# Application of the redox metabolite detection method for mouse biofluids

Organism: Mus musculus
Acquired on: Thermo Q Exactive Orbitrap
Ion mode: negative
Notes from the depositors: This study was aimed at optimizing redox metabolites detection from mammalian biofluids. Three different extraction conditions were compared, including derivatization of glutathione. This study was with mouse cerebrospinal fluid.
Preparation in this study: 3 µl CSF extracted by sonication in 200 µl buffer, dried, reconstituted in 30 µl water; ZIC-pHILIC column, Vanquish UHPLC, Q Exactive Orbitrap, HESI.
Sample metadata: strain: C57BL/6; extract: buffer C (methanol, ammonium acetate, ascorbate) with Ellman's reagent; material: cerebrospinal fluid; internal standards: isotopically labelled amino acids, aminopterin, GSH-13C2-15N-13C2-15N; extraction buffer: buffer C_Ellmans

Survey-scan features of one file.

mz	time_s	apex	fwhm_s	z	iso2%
94.985	961	1.1e5	6	-	-
175.033	961	1.1e5	6	-	-
135.970	961	7.2e4	6	-	-
425.975	962	8.5e4	21	1	-
172.959	963	4.4e5	44	-	-
89.025	963	2.6e5	6	-	-
147.031	963	2.0e5	44	-	-
154.016	963	1.9e5	113	-	-
100.986	963	1.8e5	27	-	-
154.949	963	1.5e5	106	-	-
91.023	964	7.4e5	12	-	-
135.031	964	2.6e5	11	-	-
177.094	964	1.7e5	42	-	-
166.056	964	5.9e4	21	-	-
95.981	966	1.0e5	115	-	-
228.995	967	2.4e5	21	-	-
90.972	970	2.1e5	44	-	-
162.962	970	1.1e5	14	-	-
122.968	973	1.1e5	110	-	-
180.960	973	9.0e4	42	-	-
96.978	973	7.0e4	50	-	-
115.077	976	2.7e5	15	-	-
110.026	976	2.0e5	18	-	-
91.023	978	7.6e5	12	-	-
76.971	979	1.7e5	30	-	-
117.020	979	1.6e5	38	-	-
157.125	981	5.0e5	12	-	-
135.972	981	4.8e5	11	-	-
165.042	981	2.4e5	41	-	-
143.109	982	4.6e5	11	-	-
101.025	982	1.2e5	44	-	-
105.020	985	1.2e5	24	-	-
135.031	987	2.5e5	27	-	-
135.972	988	5.2e5	8	-	-
153.998	988	3.7e5	45	-	-
128.036	988	2.0e5	45	-	-
111.010	988	1.7e5	42	-	-
93.035	988	1.2e5	45	-	-
199.984	988	6.0e4	38	-	-
101.062	990	1.3e5	42	-	-
91.023	991	7.4e5	6	-	-
121.031	993	2.5e5	23	-	-
94.994	993	2.4e5	33	-	-
171.140	993	2.1e5	44	-	-
74.991	993	6.9e4	38	-	-
143.109	994	4.9e5	11	-	-
135.972	994	4.5e5	15	-	-
394.990	996	6.8e4	12	-	-
110.026	999	2.1e5	26	1	-
168.083	999	1.1e5	139	-	-
115.041	999	9.9e4	44	-	-
416.950	1000	1.6e5	50	-	-
100.986	1000	1.6e5	9	-	-
258.979	1000	7.2e4	15	-	-
198.992	1002	1.1e5	36	-	-
394.996	1005	2.0e5	5	-	-
254.925	1005	8.1e4	5	-	-
328.928	1007	1.7e5	152	-	-
394.947	1007	1.4e5	6	-	-
306.987	1008	8.3e5	30	1	9
350.977	1008	7.0e5	17	1	9
198.006	1008	3.8e5	69	-	-
259.986	1008	2.8e5	27	-	-
303.976	1008	2.4e5	14	-	-
438.932	1008	9.1e4	25	-	-
372.959	1008	8.1e4	35	1	-
91.023	1010	7.5e5	11	-	-
135.031	1010	2.9e5	11	-	-
115.077	1010	2.8e5	6	-	-
94.994	1010	2.6e5	9	-	-
214.001	1010	2.5e5	69	1	-
89.025	1010	2.4e5	9	-	-
199.172	1010	1.9e5	69	-	-
76.970	1010	1.7e5	36	-	-
406.906	1010	1.0e5	155	-	-
165.020	1011	1.8e5	106	1	-
111.009	1011	1.6e5	38	-	-
138.021	1011	1.3e5	57	-	-
117.020	1013	1.5e5	14	-	-
80.966	1013	1.4e5	9	-	-
198.991	1013	1.0e5	33	-	-
394.933	1014	6.3e4	7	-	-
147.031	1017	1.8e5	33	-	-
396.972	1020	1.3e5	11	-	-
121.030	1022	2.6e5	17	-	-
101.061	1022	1.5e5	6	-	-
91.022	1023	7.7e5	8	-	-
87.046	1023	1.3e5	72	-	-
229.977	1025	2.4e5	20	1	-
90.972	1025	2.0e5	68	-	-
206.951	1025	7.4e4	69	-	-
426.957	1027	8.3e4	27	1	-
426.939	1027	6.0e4	3	-	-
121.030	1028	2.8e5	51	-	-
89.025	1028	2.4e5	9	-	-
171.140	1028	2.2e5	68	-	-
129.093	1028	1.3e5	62	-	-
118.042	1028	6.2e4	78	-	-
100.986	1031	1.9e5	27	-	-
177.093	1031	1.6e5	69	1	-
156.944	1032	1.8e5	101	-	-
80.965	1032	1.3e5	26	-	-
143.108	1034	5.1e5	38	-	-
115.077	1034	3.0e5	20	-	-
129.057	1034	7.4e4	158	-	-
91.022	1035	7.6e5	12	-	-
129.020	1035	2.2e5	26	-	-
250.949	1035	1.8e5	70	-	-
128.036	1035	1.7e5	18	-	-
101.061	1035	1.3e5	26	-	-
105.020	1035	1.2e5	71	-	-
162.961	1035	1.2e5	98	-	-
87.009	1035	9.2e4	95	-	-
154.961	1035	8.9e4	86	-	-
213.983	1035	6.2e4	38	-	-
94.993	1037	2.8e5	30	-	-
135.030	1037	2.7e5	9	-	-
172.959	1040	4.1e5	71	-	-
365.995	1040	1.6e5	28	1	-
176.029	1040	1.5e5	69	-	-
91.022	1044	7.5e5	9	-	-
143.109	1044	4.6e5	8	-	-
115.077	1044	2.8e5	8	-	-
135.031	1044	2.5e5	9	-	-
147.031	1044	2.0e5	12	-	-
80.966	1044	1.4e5	39	-	-
94.994	1049	2.6e5	6	-	-
93.035	1053	1.2e5	26	-	-
180.959	1053	7.8e4	69	-	-
91.023	1055	7.6e5	11	-	-
115.077	1055	2.9e5	15	-	-
110.025	1055	2.3e5	36	-	-
188.941	1055	1.1e5	69	-	-
89.025	1056	2.8e5	11	-	-
94.994	1056	2.8e5	6	-	-
101.062	1056	1.3e5	27	-	-
99.009	1056	1.1e5	62	-	-
314.889	1059	8.0e4	167	-	-
135.972	1061	4.0e5	32	-	-
156.909	1061	8.1e4	26	1	33
91.023	1064	7.4e5	8	-	-
135.031	1064	2.8e5	18	1	-
89.025	1064	2.8e5	11	-	-
128.036	1064	2.1e5	14	1	-
111.009	1064	1.6e5	21	-	-
143.109	1065	4.6e5	21	-	-
129.020	1065	2.6e5	20	-	-
153.998	1067	7.6e5	6	-	-
306.988	1067	6.5e5	3	1	9
332.066	1067	4.3e5	3	-	-
165.042	1067	2.5e5	69	1	-
257.983	1067	2.4e5	3	1	27
115.005	1067	2.2e5	6	-	-
169.993	1067	1.2e5	113	-	-
364.994	1067	1.1e5	3	-	-
426.941	1067	9.2e4	3	-	-
177.030	1067	9.1e4	6	-	-
213.983	1067	8.4e4	6	-	-
416.950	1067	7.5e4	12	1	-
166.056	1070	5.8e4	18	-	-
91.023	1073	7.6e5	5	-	-
157.125	1073	4.7e5	6	-	-
143.109	1073	4.7e5	5	-	-
115.077	1073	2.8e5	12	-	-
89.025	1073	2.7e5	8	-	-
129.020	1073	2.1e5	6	-	-
99.010	1073	1.2e5	15	-	-
101.026	1074	1.1e5	24	-	-
255.242	1076	2.3e5	6	-	-
396.974	1076	9.7e4	3	-	-
185.119	1076	7.2e4	5	-	-
94.995	1077	3.1e5	5	-	-
91.024	1079	6.8e5	6	-	-
110.027	1079	1.8e5	12	1	-
100.987	1079	1.6e5	15	-	-
172.972	1079	1.4e5	94	-	-
162.963	1079	1.2e5	23	-	-
154.950	1079	1.1e5	24	-	-
232.928	1079	6.8e4	24	-	-
91.024	1080	7.2e5	8	-	-
157.126	1080	4.5e5	23	-	-
143.110	1080	4.4e5	20	-	-
135.973	1080	4.4e5	21	-	-
197.990	1080	4.1e5	24	1	-
255.237	1080	3.1e5	24	-	-
135.032	1080	2.9e5	23	-	-
115.079	1080	2.6e5	6	-	-
89.026	1080	2.5e5	9	-	-
198.007	1080	2.5e5	24	-	-
199.174	1080	1.9e5	35	-	-
214.003	1080	1.7e5	24	-	-
76.972	1080	1.6e5	12	-	-
191.023	1080	1.4e5	23	-	-
87.047	1080	9.5e4	9	-	-
122.970	1080	9.3e4	24	-	-
88.005	1080	9.1e4	94	-	-
145.016	1080	6.2e4	21	-	-
147.032	1082	2.1e5	23	-	-
196.987	1082	8.3e4	21	-	-
96.979	1083	5.9e4	20	-	-
156.946	1085	1.6e5	33	-	-
250.952	1086	1.7e5	26	-	-
151.042	1086	9.6e4	23	-	-
194.955	1086	7.0e4	23	-	-
110.026	1088	1.9e5	9	-	-
117.021	1088	1.6e5	9	-	-
115.005	1088	7.9e4	12	-	-
213.985	1088	7.0e4	21	-	-
161.012	1088	6.4e4	23	-	-
172.961	1090	3.7e5	23	-	-
153.999	1090	2.7e5	24	-	-
105.021	1090	1.2e5	15	-	-
120.973	1090	9.4e4	145	-	-
129.021	1091	2.1e5	21	-	-
254.921	1091	1.3e5	140	-	-
169.994	1093	7.8e4	23	-	-
94.994	1094	3.4e5	18	-	-
115.077	1094	2.8e5	8	-	-
165.043	1094	2.2e5	23	-	-
128.037	1094	1.8e5	23	-	-
101.062	1094	1.2e5	21	1	-
100.987	1096	1.7e5	12	-	-
80.966	1096	1.2e5	12	-	-
188.942	1096	1.0e5	23	-	-
154.961	1096	9.5e4	56	-	-
165.022	1097	1.5e5	24	-	-
94.995	1100	3.3e5	8	-	-
255.241	1100	2.9e5	4	-	-
254.927	1100	1.1e5	6	-	-
255.237	1102	2.8e5	12	-	-
227.206	1102	1.1e5	12	-	-
93.036	1102	9.7e4	12	-	-
87.010	1102	7.0e4	14	-	-
74.994	1102	6.1e4	32	-	-
143.110	1103	4.3e5	15	-	-
135.973	1103	3.9e5	15	-	-
110.027	1103	1.9e5	8	-	-
90.973	1103	1.7e5	8	-	-
111.011	1103	1.4e5	9	-	-
117.021	1103	1.4e5	14	-	-
80.967	1103	1.3e5	12	-	-
228.934	1103	1.3e5	4	-	-
306.989	1103	1.2e5	4	-	-
101.063	1103	1.2e5	12	-	-
222.919	1103	1.2e5	11	-	-
254.924	1103	1.2e5	12	-	-
87.047	1103	9.7e4	12	-	-
99.010	1103	8.9e4	14	-	-
115.042	1103	8.6e4	17	-	-
145.017	1103	6.7e4	17	-	-
232.929	1103	6.5e4	11	-	-
197.990	1105	3.3e5	11	-	-
121.031	1105	2.2e5	6	1	-
129.022	1105	2.1e5	6	-	-
100.987	1105	1.8e5	5	-	-
306.992	1105	1.3e5	12	1	-
105.021	1105	1.3e5	12	-	-
101.026	1105	1.0e5	12	-	-
95.982	1105	9.0e4	12	-	-
120.975	1105	9.0e4	14	-	-
116.931	1105	7.6e4	12	-	-
180.961	1105	6.9e4	8	-	-
115.006	1105	6.6e4	12	-	-
410.970	1105	6.1e4	9	1	-
194.909	1105	6.0e4	8	-	-
198.008	1106	2.5e5	8	-	-
100.987	1106	1.9e5	8	-	-
165.022	1106	1.5e5	9	-	-
191.023	1106	1.2e5	9	-	-
176.031	1106	1.0e5	11	-	-
196.988	1106	6.9e4	11	-	-
416.956	1106	6.8e4	12	-	-
257.987	1106	6.7e4	12	-	-
339.207	1107	6.5e4	12	1	-
219.173	1108	1.5e5	6	-	-
177.095	1108	1.4e5	8	1	-
157.122	1108	6.0e4	5	-	-
91.024	1109	6.6e5	11	-	-
94.994	1109	3.5e5	6	-	-
115.078	1109	2.5e5	6	-	-
171.142	1109	1.8e5	9	-	-
172.973	1109	1.3e5	9	-	-
138.022	1109	9.9e4	12	-	-
140.981	1109	9.2e4	12	-	-
206.953	1109	8.0e4	8	-	-
293.182	1110	1.4e5	12	-	-
246.934	1110	6.3e4	11	-	-
135.974	1112	3.6e5	8	-	-
90.974	1112	1.9e5	5	-	-
306.995	1112	1.6e5	2	-	-
328.934	1112	1.2e5	7	1	-
154.018	1112	1.2e5	8	-	-
80.967	1112	1.1e5	5	-	-
87.048	1112	1.0e5	5	-	-
99.011	1112	9.5e4	5	-	-
257.989	1112	9.3e4	5	-	-
120.975	1112	8.5e4	8	-	-
416.958	1112	7.7e4	31	1	-
233.161	1112	7.2e4	6	-	-
88.006	1112	6.8e4	5	-	-
232.930	1112	6.3e4	26	-	-
91.024	1114	6.6e5	6	-	-
172.962	1114	3.5e5	8	-	-
94.995	1114	3.0e5	6	-	-
115.080	1114	2.5e5	5	1	-
89.027	1114	2.4e5	6	-	-
154.001	1114	2.3e5	8	-	-
135.034	1114	2.2e5	5	-	-
165.045	1114	2.1e5	8	-	-
198.010	1114	2.0e5	8	-	-
171.144	1114	1.9e5	8	-	-
129.023	1114	1.8e5	5	-	-
121.032	1114	1.8e5	6	-	-
199.175	1114	1.7e5	8	1	-
100.988	1114	1.7e5	5	-	-
110.028	1114	1.6e5	5	-	-
128.039	1114	1.5e5	5	-	-
117.023	1114	1.4e5	5	-	-
177.097	1114	1.3e5	8	-	-
101.064	1114	1.2e5	5	-	-
111.012	1114	1.2e5	5	-	-
138.023	1114	1.1e5	5	-	-
105.022	1114	1.1e5	8	-	-
129.096	1114	1.0e5	6	-	-
151.044	1114	9.9e4	27	-	-
154.964	1114	8.9e4	21	-	-
140.982	1114	8.8e4	8	-	-
176.033	1114	8.7e4	8	-	-
95.983	1114	7.4e4	5	-	-
180.963	1114	7.2e4	8	-	-
325.193	1115	7.1e4	6	-	-
157.127	1115	4.5e5	8	-	-
197.992	1115	2.8e5	8	-	-
165.023	1115	1.6e5	8	-	-
250.954	1115	1.5e5	8	-	-
214.005	1115	1.4e5	8	-	-
162.964	1115	1.3e5	8	-	-
188.944	1115	1.3e5	8	-	-
222.921	1115	1.3e5	6	-	-
293.183	1115	1.1e5	6	1	-
254.925	1115	1.1e5	33	-	-
168.086	1115	1.0e5	8	-	-
84.011	1115	8.4e4	8	-	-
87.011	1115	7.5e4	8	-	-
116.932	1115	7.1e4	8	-	-
196.989	1115	6.9e4	6	-	-
339.209	1115	6.4e4	6	1	-
194.957	1115	5.9e4	6	-	-
172.974	1117	1.2e5	36	-	-
227.208	1117	9.2e4	8	-	-
95.983	1117	8.7e4	17	-	-
262.914	1117	6.9e4	7	-	-
283.269	1118	6.9e4	77	-	-
128.039	1118	1.9e5	17	-	-
101.063	1118	1.2e5	17	-	-
172.962	1120	2.8e5	29	-	-
198.009	1120	2.0e5	32	-	-
214.004	1120	1.5e5	30	-	-
156.946	1120	1.5e5	75	-	-
237.130	1120	9.6e4	43	-	-
314.894	1120	6.5e4	26	-	-
265.155	1120	6.2e4	14	-	-
100.988	1121	2.1e5	11	-	-
129.023	1121	1.9e5	15	1	-
191.023	1121	9.7e4	57	-	-
84.011	1121	7.1e4	12	-	-
157.090	1121	5.9e4	87	-	-
91.024	1123	6.8e5	11	-	-
143.111	1123	4.5e5	21	-	-
94.995	1123	3.3e5	6	-	-
115.080	1123	2.6e5	11	-	-
111.011	1123	1.3e5	21	-	-
80.967	1123	1.3e5	12	-	-
101.027	1123	1.1e5	9	-	-
115.043	1123	1.1e5	8	-	-
87.047	1123	1.0e5	11	-	-
110.028	1124	1.9e5	15	-	-
140.982	1124	1.2e5	14	-	-
99.011	1124	9.3e4	15	-	-
87.010	1124	8.1e4	53	-	-
194.957	1124	7.7e4	29	-	-
94.985	1124	7.4e4	5	-	-
194.910	1124	6.1e4	33	-	-
135.974	1126	3.4e5	23	-	-
121.032	1126	2.3e5	27	-	-
117.022	1126	1.5e5	15	-	-
222.920	1126	1.2e5	30	-	-
120.975	1126	9.6e4	14	-	-
122.971	1127	1.2e5	15	-	-
88.006	1127	7.9e4	23	-	-
180.962	1127	7.5e4	32	1	-
90.973	1129	1.6e5	24	-	-
138.023	1129	1.2e5	15	-	-
101.027	1129	1.1e5	6	-	-
87.047	1129	8.5e4	6	-	-
115.006	1129	6.3e4	21	-	-
91.024	1130	6.5e5	6	-	-
185.115	1130	7.9e4	60	-	-
94.995	1132	3.4e5	9	-	-
394.961	1132	8.1e4	11	-	-
